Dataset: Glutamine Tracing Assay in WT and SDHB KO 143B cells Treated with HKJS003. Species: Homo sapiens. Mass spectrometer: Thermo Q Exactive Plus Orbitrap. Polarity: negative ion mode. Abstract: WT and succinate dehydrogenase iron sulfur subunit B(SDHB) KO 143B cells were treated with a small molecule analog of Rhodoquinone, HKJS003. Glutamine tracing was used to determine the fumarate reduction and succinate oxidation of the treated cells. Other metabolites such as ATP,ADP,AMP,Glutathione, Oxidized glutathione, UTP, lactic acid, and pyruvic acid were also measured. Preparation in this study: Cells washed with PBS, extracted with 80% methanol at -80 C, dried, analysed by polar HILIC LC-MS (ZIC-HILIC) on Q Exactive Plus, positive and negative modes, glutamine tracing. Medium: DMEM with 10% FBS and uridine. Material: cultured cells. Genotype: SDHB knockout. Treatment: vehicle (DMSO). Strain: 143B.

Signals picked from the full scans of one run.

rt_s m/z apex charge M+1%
325 176.065 5.5e4 - -
326 117.020 2.7e5 - -
326 76.987 2.4e5 - -
326 100.998 2.2e5 - -
326 109.003 1.1e5 - -
326 72.992 1.1e5 - -
326 141.030 1.0e5 - -
326 84.019 9.3e4 - -
326 95.060 8.5e4 - -
326 168.041 8.4e4 - -
326 164.115 8.1e4 - -
326 153.066 6.8e4 - -
326 187.081 6.6e4 - -
327 313.931 1.1e5 - -
327 121.059 8.0e4 - -
327 212.057 7.8e4 - -
327 94.040 7.6e4 - -
327 136.014 7.2e4 - -
327 276.044 7.1e4 - -
327 135.038 6.7e4 - -
327 155.045 6.0e4 - -
329 199.133 7.7e4 - -
329 131.043 6.1e4 - -
330 213.149 6.0e4 - -
332 309.072 1.1e5 - -
332 73.016 5.4e4 - -
333 127.075 9.3e4 - -
333 113.023 6.8e4 - -
333 139.975 6.8e4 - -
333 145.086 6.7e4 - -
333 96.044 6.5e4 - -
333 200.173 5.4e4 - -
333 287.090 9.4e4 - -
335 246.076 1.3e5 - -
336 223.090 2.7e5 - -
336 217.083 2.3e5 - -
336 134.042 1.1e5 - -
336 223.096 7.4e4 - -
336 381.132 6.8e4 - -
337 117.019 2.2e5 - -
337 103.034 1.1e5 - -
337 172.142 8.5e4 - -
337 190.009 6.5e4 - -
337 173.118 6.1e4 - -
337 93.045 5.7e4 - -
337 103.998 5.7e4 - -
338 291.088 1.8e5 - -
338 287.126 8.5e4 - -
339 156.030 3.9e5 - -
339 225.097 2.2e5 - -
339 150.016 1.8e5 - -
339 285.074 1.7e5 - -
339 132.041 1.6e5 - -
339 196.023 1.2e5 - -
340 129.031 2.7e5 - -
340 130.093 2.0e5 - -
340 131.044 1.6e5 - -
340 206.083 6.4e4 - -
340 155.070 5.3e4 - -
342 219.026 2.6e5 - -
342 126.904 1.4e5 - -
342 126.055 6.6e4 - -
342 226.098 6.5e4 - -
343 117.020 3.1e5 - -
343 174.066 2.6e5 - -
343 119.060 2.5e5 - -
343 139.050 2.4e5 - -
343 176.056 2.3e5 - -
343 237.090 2.2e5 - -
343 155.035 2.1e5 - -
343 89.013 2.0e5 - -
343 199.062 2.0e5 - -
343 158.071 1.9e5 - -
343 239.105 1.9e5 - -
343 142.040 1.8e5 - -
343 172.051 1.8e5 - -
343 230.104 1.8e5 - -
343 193.073 1.7e5 - -
343 182.046 1.6e5 - -
343 255.100 1.6e5 - -
343 213.012 1.5e5 - -
343 115.029 1.4e5 - -
343 143.035 1.4e5 - -
343 230.068 1.3e5 - -
343 223.074 1.3e5 - -
343 188.093 1.3e5 - -
343 197.083 1.2e5 - -
343 185.046 1.2e5 - -
343 244.084 1.1e5 - -
343 240.089 1.1e5 - -
343 217.073 1.1e5 - -
343 227.104 1.1e5 - -
343 253.084 9.8e4 - -
343 189.041 9.7e4 - -
343 257.116 9.6e4 - -
343 227.068 9.2e4 - -
343 158.054 9.1e4 - -
343 226.109 8.9e4 - -
343 106.044 8.9e4 - -
343 187.081 8.5e4 - -
343 121.059 7.1e4 - -
343 235.073 7.1e4 - -
343 258.100 7.0e4 - -
343 192.077 6.6e4 - -
343 119.043 6.5e4 - -
343 239.068 6.5e4 - -
343 253.121 6.3e4 - -
343 212.057 6.2e4 - -
343 231.088 6.1e4 - -
343 92.013 5.9e4 - -
343 257.079 5.7e4 - -
343 160.070 5.7e4 - -
343 238.073 5.5e4 - -
343 305.127 5.4e4 - -
343 301.120 5.6e4 - -
345 134.043 1.4e5 - -
345 267.074 8.6e4 - -
345 106.036 7.1e4 - -
345 150.001 6.1e4 - -
346 130.050 1.7e5 - -
346 302.001 1.1e5 - -
346 130.134 7.3e4 - -
346 159.102 6.8e4 - -
346 96.044 6.5e4 - -
346 132.093 5.8e4 - -
346 169.123 5.7e4 - -
347 308.015 2.2e5 - -
347 305.082 1.9e5 - -
347 174.040 1.3e5 - -
347 218.068 1.1e5 - -
347 299.068 9.1e4 - -
347 180.989 7.6e4 - -
347 164.065 6.4e4 - -
347 238.085 6.3e4 - -
347 242.068 6.1e4 - -
347 151.039 5.3e4 - -
349 76.003 2.9e5 - -
349 100.039 2.9e5 - -
349 128.071 1.4e5 - -
349 149.040 1.3e5 - -
349 173.056 9.5e4 - -
349 103.998 8.9e4 - -
349 153.091 6.3e4 - -
349 145.086 5.8e4 - -
349 233.021 1.6e5 - -
350 150.039 3.2e5 - -
350 319.077 2.5e5 - -
350 140.071 1.1e5 - -
350 360.121 9.7e4 - -
350 193.079 7.7e4 - -
350 135.011 6.0e4 - -
350 354.107 5.5e4 - -
352 322.009 3.8e5 1 14
352 188.036 1.6e5 - -
352 374.116 1.4e5 - -
352 72.008 8.2e4 - -
352 283.069 7.2e4 - -
352 414.171 5.7e4 - -
353 187.072 2.5e5 - -
353 116.049 1.1e5 - -
353 137.986 8.5e4 - -
353 288.061 6.7e4 - -
353 198.954 6.5e4 - -
353 429.155 1.1e5 1 28
353 377.048 6.1e4 - -
355 225.064 4.2e5 1 14
355 225.089 3.5e5 - -
355 94.003 3.0e5 - -
355 123.019 2.8e5 - -
355 117.020 2.5e5 - -
355 192.033 2.2e5 - -
355 104.024 1.4e5 - -
355 94.040 1.2e5 - -
355 141.030 1.1e5 - -
355 117.045 1.0e5 - -
355 108.032 9.9e4 - -
355 190.062 9.2e4 - -
355 199.133 8.7e4 - -
355 109.003 8.4e4 - -
355 73.016 7.8e4 - -
355 152.082 7.2e4 - -
355 144.029 6.5e4 - -
355 136.014 5.8e4 - -
355 213.149 5.8e4 - -
355 217.084 5.8e4 - -
355 137.054 5.3e4 - -
356 176.002 2.2e5 - -
356 150.043 1.4e5 - -
356 84.044 1.2e5 - -
356 132.032 9.4e4 - -
356 219.088 8.4e4 - -
356 118.004 7.4e4 - -
356 149.071 6.4e4 - -
356 87.039 6.1e4 - -
356 144.019 6.1e4 - -
356 241.038 6.0e4 - -
356 97.028 5.9e4 - -
356 168.041 5.3e4 - -
357 265.057 1.1e5 1 9
357 246.100 7.2e4 - -
357 99.044 7.0e4 - -
358 331.029 5.8e4 - -
359 74.023 4.3e5 - -
359 317.079 7.7e4 - -
360 231.023 3.0e5 1 10
360 147.042 2.6e5 - -
360 124.990 2.0e5 - -
360 251.105 1.5e5 - -
360 208.020 7.9e4 - -
360 74.992 6.7e4 - -
362 93.045 2.0e5 - -
362 203.067 1.5e5 - -
362 167.034 1.4e5 - -
362 168.027 1.2e5 - -
362 104.034 1.2e5 - -
362 320.011 7.7e4 - -
362 315.081 7.1e4 - -
363 189.040 3.8e5 - -
363 172.991 9.4e4 - -
363 130.094 5.6e4 - -
365 117.020 2.2e5 - -
365 269.118 8.1e4 - -
365 266.116 8.0e4 - -
365 267.100 7.9e4 - -
365 152.082 6.0e4 - -
365 77.968 5.7e4 - -
366 164.115 7.6e4 - -
366 206.163 6.1e4 - -
368 111.044 5.7e4 - -
370 242.078 1.9e5 - -
370 122.966 1.1e5 - -
372 106.036 7.7e4 - -
372 134.054 6.0e4 - -
372 173.118 5.5e4 - -
372 149.071 5.3e4 - -
373 93.008 4.7e5 - -
373 187.062 4.3e5 - -
373 213.089 4.1e5 - -
373 202.073 4.0e5 - -
373 160.051 3.8e5 - -
373 146.035 3.7e5 - -
373 210.078 3.5e5 - -
373 119.024 3.2e5 - -
373 190.073 3.1e5 - -
373 183.067 3.0e5 - -
373 158.046 2.9e5 - -
373 214.073 2.9e5 - -
373 135.055 2.6e5 - -
373 201.078 2.6e5 - -
373 156.056 2.5e5 - -
373 212.094 2.5e5 - -
373 117.020 2.5e5 - -
373 203.093 2.3e5 - -
373 164.082 2.1e5 - -
373 211.073 2.0e5 - -
373 174.078 2.0e5 - -
373 147.030 2.0e5 - -
373 160.062 2.0e5 - -
373 159.030 1.9e5 - -
373 169.051 1.9e5 - -
373 191.093 1.8e5 - -
373 205.073 1.8e5 - -
373 199.062 1.7e5 - -
373 162.078 1.7e5 - -
373 143.035 1.6e5 - -
373 199.073 1.6e5 - -
373 158.035 1.6e5 - -
373 115.014 1.6e5 - -
373 148.062 1.6e5 - -
373 176.046 1.5e5 - -
373 226.073 1.5e5 - -
373 142.040 1.5e5 - -
373 213.078 1.3e5 - -
373 170.046 1.3e5 - -
373 182.046 1.3e5 - -
373 115.029 1.2e5 - -
373 172.070 1.2e5 - -
373 172.051 1.1e5 - -
373 185.046 1.1e5 - -
373 201.089 1.1e5 - -
373 123.030 1.0e5 - -
373 144.019 1.0e5 - -
373 155.045 9.9e4 - -
373 181.051 9.4e4 - -
373 117.045 9.4e4 - -
373 212.057 9.3e4 - -
373 215.093 9.3e4 - -
373 197.083 9.3e4 - -
373 108.032 9.2e4 - -
373 149.054 8.6e4 - -
373 219.088 8.6e4 - -
373 160.070 8.5e4 - -
373 249.089 8.5e4 - -
373 147.055 8.4e4 - -
373 197.057 8.2e4 - -
373 207.088 8.1e4 - -
373 206.046 8.0e4 - -
373 220.084 7.9e4 - -
373 168.041 7.9e4 - -
373 149.082 7.6e4 - -
373 187.081 7.5e4 - -
373 164.065 7.3e4 - -
373 215.068 7.2e4 - -
373 240.100 7.0e4 - -
373 192.077 6.9e4 - -
373 92.032 6.9e4 - -
373 188.939 6.8e4 - -
373 186.042 6.7e4 - -
373 190.062 6.6e4 - -
373 186.067 6.5e4 - -
373 279.100 6.1e4 - -
373 170.072 6.1e4 - -
373 188.082 5.9e4 - -
373 214.109 5.9e4 - -
373 141.020 5.7e4 - -
373 180.041 5.4e4 - -
374 228.089 2.4e5 - -
374 243.100 1.7e5 - -
374 241.084 1.4e5 - -
374 232.084 1.1e5 - -
374 254.105 6.4e4 - -
374 271.095 5.4e4 - -
375 185.083 2.8e5 - -
375 194.905 2.4e5 - -
375 204.089 1.8e5 - -
375 108.044 9.0e4 - -
375 281.116 7.7e4 - -
375 227.068 7.5e4 - -
375 151.070 7.1e4 - -
375 259.095 6.7e4 - -
375 123.066 6.3e4 - -
375 226.084 5.8e4 - -
375 96.044 5.5e4 - -
375 124.014 5.5e4 - -
375 200.173 5.4e4 - -
375 90.932 5.4e4 - -
375 169.086 5.4e4 - -
375 245.079 5.3e4 - -
376 153.030 1.1e5 - -
376 174.954 8.3e4 - -
376 139.975 7.7e4 - -
376 244.906 6.6e4 - -
376 99.008 5.6e4 - -
378 180.033 2.0e5 - -
378 194.939 1.0e5 - -
378 134.972 7.5e4 - -
379 180.957 6.3e4 - -
381 162.959 2.9e5 - -
381 117.020 2.2e5 - -
381 119.035 7.3e4 - -
381 79.029 6.6e4 - -
381 84.019 6.5e4 - -
381 130.094 6.1e4 - -
381 141.066 6.0e4 - -
381 228.932 1.3e5 - -
382 100.984 2.0e5 - -
382 146.081 1.6e5 - -
382 97.003 8.7e4 - -
382 204.913 7.4e4 - -
382 84.027 7.1e4 - -
384 233.078 6.6e4 - -
384 109.003 6.6e4 - -
384 168.049 6.5e4 - -
384 129.038 5.3e4 - -
385 95.979 2.6e5 - -
385 113.060 6.8e4 - -
385 297.071 5.8e4 - -
385 150.017 5.7e4 - -
385 213.149 5.6e4 - -
386 116.065 9.1e4 - -
389 283.079 1.1e5 - -
389 77.968 6.0e4 - -
389 174.061 5.6e4 - -
391 116.066 1.5e5 - -
391 262.029 5.7e4 - -
392 156.063 9.4e4 - -
392 133.065 6.7e4 - -
394 255.133 2.5e5 1 14
394 152.995 1.7e5 - -
394 201.049 9.8e4 - -
395 154.946 3.9e5 - -
395 131.090 2.8e5 - -
395 290.037 9.1e4 - -
395 100.998 5.7e4 - -
397 96.976 1.8e5 - -
397 116.066 1.2e5 - -
397 118.075 9.8e4 - -
397 128.071 6.3e4 - -
397 258.921 6.1e4 - -
398 206.163 5.5e4 - -
398 174.041 5.3e4 - -
398 282.085 1.2e5 - -
399 173.957 1.2e5 - -
399 115.029 6.8e4 - -
399 111.044 5.3e4 - -
401 180.989 5.8e4 - -
402 213.149 5.3e4 - -
405 206.067 2.3e5 - -
405 132.029 6.4e4 - -
405 146.046 5.8e4 - -
